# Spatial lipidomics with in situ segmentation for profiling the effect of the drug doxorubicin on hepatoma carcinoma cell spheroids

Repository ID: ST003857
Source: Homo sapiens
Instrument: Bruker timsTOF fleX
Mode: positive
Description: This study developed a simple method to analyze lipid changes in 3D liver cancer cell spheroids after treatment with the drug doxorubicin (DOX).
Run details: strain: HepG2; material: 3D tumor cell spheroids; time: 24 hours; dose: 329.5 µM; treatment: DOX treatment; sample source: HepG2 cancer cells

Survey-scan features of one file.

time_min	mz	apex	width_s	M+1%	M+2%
13.30	782.557	1.1e4	1	-	-
13.30	761.579	6.7e3	1	29	7
13.30	754.526	6.3e3	1	50	-
13.30	758.560	5.5e3	1	-	-
13.30	706.529	4.3e3	1	44	-
13.31	760.575	1.5e4	1	-	-
13.31	732.545	1.2e4	1	44	-
13.31	783.561	4.8e3	2	60	24
13.31	457.014	5.0e3	0	-	-
13.32	786.591	6.5e3	1	50	-
13.32	808.573	5.2e3	2	44	-
13.33	273.035	1.8e4	1	16	4
13.33	732.544	7.2e3	1	-	-
13.33	361.967	4.7e3	1	36	-
13.33	758.560	4.5e3	1	51	-
13.34	395.111	5.2e3	1	-	-
13.34	366.104	1.9e4	2	21	-
13.34	360.701	1.1e4	0	-	-
13.34	610.610	9.8e3	0	-	-
13.34	494.716	9.4e3	0	-	-
13.34	246.806	9.0e3	0	-	-
13.34	364.811	8.2e3	0	-	-
13.34	380.820	4.3e3	0	-	-
13.34	452.726	3.9e3	0	-	-
13.34	457.014	8.5e3	0	-	-
13.34	273.036	1.7e4	1	17	-
13.36	273.035	1.5e4	2	18	-
13.37	527.151	4.6e3	2	-	-
13.37	361.967	4.2e3	2	-	-
13.38	535.090	4.2e3	1	29	-
13.40	273.036	8.7e3	1	15	2
13.41	786.591	1.1e4	1	40	-
13.41	808.573	7.2e3	1	48	-
13.41	758.560	6.4e3	1	48	-
13.41	780.542	4.3e3	1	-	-
13.42	366.104	1.5e4	1	-	-
13.42	273.036	7.9e3	1	-	-
13.45	760.575	1.7e4	1	48	12
13.45	732.544	1.3e4	1	51	28
13.45	782.557	1.2e4	1	42	26
